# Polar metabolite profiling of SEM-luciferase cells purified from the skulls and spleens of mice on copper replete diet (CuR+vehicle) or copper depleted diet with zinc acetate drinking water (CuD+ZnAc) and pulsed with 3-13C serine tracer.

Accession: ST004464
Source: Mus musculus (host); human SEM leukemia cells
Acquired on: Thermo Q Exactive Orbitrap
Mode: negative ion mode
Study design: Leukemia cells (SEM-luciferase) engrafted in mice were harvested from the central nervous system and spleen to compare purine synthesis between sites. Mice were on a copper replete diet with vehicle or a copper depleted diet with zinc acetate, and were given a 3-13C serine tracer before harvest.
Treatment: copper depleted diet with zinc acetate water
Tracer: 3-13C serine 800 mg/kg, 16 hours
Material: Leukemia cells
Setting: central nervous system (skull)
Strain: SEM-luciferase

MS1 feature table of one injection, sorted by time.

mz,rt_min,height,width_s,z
122.025,7.83,4.0e5,18,-
226.049,7.83,3.4e5,10,-
345.144,7.83,3.0e5,9,-
402.015,7.84,1.6e6,10,1
331.556,7.84,1.4e6,13,-
383.065,7.84,8.0e5,22,-
295.886,7.84,6.9e5,17,-
83.025,7.84,3.9e5,17,-
152.036,7.84,3.8e5,13,-
364.058,7.86,1.3e6,23,-
138.015,7.86,1.2e6,13,-
320.965,7.86,1.2e6,16,-
448.124,7.86,1.2e6,15,-
222.999,7.86,1.0e6,10,-
379.070,7.86,7.7e5,30,-
340.061,7.86,6.1e5,19,-
448.020,7.86,6.0e5,14,-
764.212,7.86,4.5e5,11,-
472.065,7.86,4.0e5,7,-
167.005,7.86,3.9e5,13,-
202.973,7.86,3.3e5,8,-
665.151,7.86,2.8e5,7,-
318.097,7.88,3.7e6,17,1
291.969,7.88,1.6e6,10,-
281.471,7.88,1.5e6,23,2
663.153,7.88,1.4e6,17,-
197.022,7.88,1.3e6,16,-
293.176,7.88,1.1e6,24,-
155.993,7.88,1.0e6,30,-
137.007,7.88,9.3e5,10,-
121.030,7.88,7.3e5,15,-
242.177,7.88,6.4e5,15,-
382.081,7.88,5.3e5,6,-
685.137,7.88,5.2e5,9,-
135.033,7.88,4.8e5,15,-
172.025,7.88,4.4e5,17,-
92.048,7.88,4.4e5,15,-
513.094,7.88,4.2e5,6,-
126.020,7.88,3.7e5,11,-
201.052,7.88,3.5e5,7,-
